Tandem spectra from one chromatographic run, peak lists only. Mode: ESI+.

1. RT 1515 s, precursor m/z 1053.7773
Product m/z,height (%)
309.279,1
727.494,1
771.522,5
772.526,2
843.543,1
844.548,1
857.558,1
1053.778,100

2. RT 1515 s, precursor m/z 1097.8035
Product m/z,height (%)
533.294,1
771.521,1
815.549,6
816.553,3
817.554,1
887.567,1
888.571,1
901.586,1
1027.758,1
1097.805,100

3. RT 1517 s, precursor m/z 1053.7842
Product m/z,height (%)
727.494,1
771.522,4
772.526,2
843.543,2
844.548,1
857.559,1
1053.778,100

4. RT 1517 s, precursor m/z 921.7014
Product m/z,height (%)
639.443,1
921.700,100

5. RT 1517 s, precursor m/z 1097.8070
Product m/z,height (%)
815.550,6
816.553,3
817.557,1
887.568,1
888.572,1
1027.764,1
1097.804,100

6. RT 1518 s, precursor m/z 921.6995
Product m/z,height (%)
639.442,1
921.701,100

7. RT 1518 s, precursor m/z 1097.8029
Product m/z,height (%)
309.279,1
310.283,1
533.292,1
771.520,1
815.549,7
816.552,3
817.555,1
887.567,2
888.571,1
901.582,1
902.587,1
1027.761,1
1097.804,100

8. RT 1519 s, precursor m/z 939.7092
Product m/z,height (%)
309.279,1
937.675,2
939.710,100

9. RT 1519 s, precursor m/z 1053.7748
Product m/z,height (%)
309.279,1
727.498,1
771.523,4
772.526,2
843.545,1
857.559,1
1053.778,100

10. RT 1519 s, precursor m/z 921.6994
Product m/z,height (%)
639.443,1
921.700,100

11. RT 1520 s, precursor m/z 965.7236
Product m/z,height (%)
683.470,1
965.726,100

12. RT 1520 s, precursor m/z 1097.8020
Product m/z,height (%)
309.280,1
771.526,1
815.549,7
816.553,3
817.555,1
887.569,1
888.577,1
901.584,1
1097.805,100

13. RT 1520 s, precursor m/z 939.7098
Product m/z,height (%)
937.674,3
939.711,100

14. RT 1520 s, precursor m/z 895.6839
Product m/z,height (%)
648.463,1
895.684,100

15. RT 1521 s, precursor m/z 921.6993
Product m/z,height (%)
639.445,1
711.464,1
921.699,100

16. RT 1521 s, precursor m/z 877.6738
Product m/z,height (%)
877.673,100

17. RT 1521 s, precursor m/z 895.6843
Product m/z,height (%)
648.464,1
895.685,100

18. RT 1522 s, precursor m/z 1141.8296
Product m/z,height (%)
859.574,10
860.578,4
861.585,1
931.593,2
932.596,1
945.612,1
1141.830,100

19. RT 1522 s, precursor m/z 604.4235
Product m/z,height (%)
569.403,1
604.424,100

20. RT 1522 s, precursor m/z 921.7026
Product m/z,height (%)
639.443,1
921.699,100

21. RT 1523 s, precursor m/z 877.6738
Product m/z,height (%)
877.672,100

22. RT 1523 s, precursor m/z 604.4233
Product m/z,height (%)
309.281,1
569.402,1
604.423,100

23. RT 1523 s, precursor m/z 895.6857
Product m/z,height (%)
648.460,1
893.643,1
895.683,100

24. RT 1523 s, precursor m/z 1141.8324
Product m/z,height (%)
859.575,8
860.577,4
861.581,1
931.591,1
932.595,1
945.607,1
1141.828,100

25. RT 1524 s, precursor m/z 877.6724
Product m/z,height (%)
877.673,100

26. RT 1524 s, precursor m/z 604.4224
Product m/z,height (%)
309.278,1
569.401,1
604.423,100

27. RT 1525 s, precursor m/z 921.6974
Product m/z,height (%)
711.463,1
921.700,100

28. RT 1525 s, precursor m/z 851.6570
Product m/z,height (%)
226.951,1
648.460,2
851.657,100

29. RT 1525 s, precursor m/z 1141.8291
Product m/z,height (%)
859.574,10
860.579,5
861.578,1
931.593,2
1141.829,100

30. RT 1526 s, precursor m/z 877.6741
Product m/z,height (%)
877.673,100

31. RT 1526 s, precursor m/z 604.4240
Product m/z,height (%)
309.279,1
569.403,1
604.424,100

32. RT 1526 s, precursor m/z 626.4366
Product m/z,height (%)
309.279,1
591.416,1
591.914,1
626.436,100

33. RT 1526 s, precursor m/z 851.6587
Product m/z,height (%)
648.463,2
649.465,1
851.658,100

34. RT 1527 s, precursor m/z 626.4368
Product m/z,height (%)
309.279,1
591.415,1
591.917,1
626.437,100

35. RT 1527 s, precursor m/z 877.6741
Product m/z,height (%)
877.674,100

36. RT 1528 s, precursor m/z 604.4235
Product m/z,height (%)
265.964,1
309.281,1
604.425,100

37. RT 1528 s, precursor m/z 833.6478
Product m/z,height (%)
226.952,1
626.938,1
833.648,100

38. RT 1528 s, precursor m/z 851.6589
Product m/z,height (%)
648.460,3
851.658,100

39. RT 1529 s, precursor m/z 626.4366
Product m/z,height (%)
309.280,2
310.284,1
626.437,100

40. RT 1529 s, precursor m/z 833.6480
Product m/z,height (%)
226.951,1
626.940,1
833.647,100

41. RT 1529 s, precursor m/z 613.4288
Product m/z,height (%)
309.280,3
613.429,100

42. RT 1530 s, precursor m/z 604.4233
Product m/z,height (%)
265.962,1
309.279,1
604.423,100

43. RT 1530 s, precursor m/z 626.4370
Product m/z,height (%)
309.279,2
310.283,1
626.436,100

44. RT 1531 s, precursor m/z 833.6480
Product m/z,height (%)
626.936,1
833.647,100

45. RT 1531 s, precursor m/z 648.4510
Product m/z,height (%)
309.279,2
310.282,1
613.429,5
613.931,5
614.433,1
614.932,1
648.450,100

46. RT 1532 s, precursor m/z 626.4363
Product m/z,height (%)
309.280,3
310.283,1
626.437,100

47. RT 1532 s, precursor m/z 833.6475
Product m/z,height (%)
226.953,1
626.440,1
626.937,1
833.648,100

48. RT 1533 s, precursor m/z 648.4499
Product m/z,height (%)
309.280,3
310.283,1
613.428,2
613.930,2
614.431,1
648.450,100

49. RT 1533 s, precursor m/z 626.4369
Product m/z,height (%)
309.280,3
310.284,1
626.437,100

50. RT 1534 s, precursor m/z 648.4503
Product m/z,height (%)
309.279,3
310.283,1
613.430,2
613.934,1
648.451,100

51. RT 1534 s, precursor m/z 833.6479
Product m/z,height (%)
226.952,1
626.939,1
648.453,1
833.648,100

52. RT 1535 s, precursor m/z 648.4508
Product m/z,height (%)
309.280,5
310.284,2
613.429,1
648.451,100

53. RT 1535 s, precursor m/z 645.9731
Product m/z,height (%)
67.054,3
69.070,4
79.054,2
81.070,4
83.086,4
95.086,4
97.101,3
109.101,2
121.102,3
247.242,2
265.254,6
271.152,3
309.280,100
310.283,22
311.287,2
613.430,7
613.933,5

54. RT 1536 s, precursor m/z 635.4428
Product m/z,height (%)
226.953,2
283.264,2
309.280,4
310.284,1
604.425,1
604.927,1
633.456,3
635.443,100

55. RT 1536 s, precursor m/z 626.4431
Product m/z,height (%)
309.279,2
310.283,1
626.437,100

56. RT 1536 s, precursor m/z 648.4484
Product m/z,height (%)
309.280,5
310.283,2
648.449,100

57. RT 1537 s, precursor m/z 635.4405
Product m/z,height (%)
226.953,1
283.264,2
284.267,1
309.279,3
310.283,1
604.424,1
633.456,2
635.442,100

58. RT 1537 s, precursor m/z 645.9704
Product m/z,height (%)
67.054,3
69.070,4
81.070,3
83.085,3
95.086,4
97.102,3
109.101,2
121.101,2
247.242,3
265.254,6
309.279,100
310.282,20
311.285,3
613.428,3

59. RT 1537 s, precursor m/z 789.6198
Product m/z,height (%)
635.442,1
648.451,1
648.950,1
789.621,100

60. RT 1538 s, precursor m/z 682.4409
Product m/z,height (%)
613.429,4
648.450,100
648.952,78
649.453,35
649.955,10
650.455,2

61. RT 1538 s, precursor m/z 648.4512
Product m/z,height (%)
309.280,6
310.284,2
648.450,100

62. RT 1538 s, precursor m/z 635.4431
Product m/z,height (%)
226.952,1
283.263,2
309.280,4
310.284,1
633.456,2
635.443,100

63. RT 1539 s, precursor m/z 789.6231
Product m/z,height (%)
648.449,1
648.955,1
789.622,100

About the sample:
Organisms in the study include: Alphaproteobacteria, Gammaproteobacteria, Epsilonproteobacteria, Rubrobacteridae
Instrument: maXis
This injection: extract: acetone extract of biomass; method: C18 reversed phase, positive ESI, maXis QToF; material: bacterial cells
Data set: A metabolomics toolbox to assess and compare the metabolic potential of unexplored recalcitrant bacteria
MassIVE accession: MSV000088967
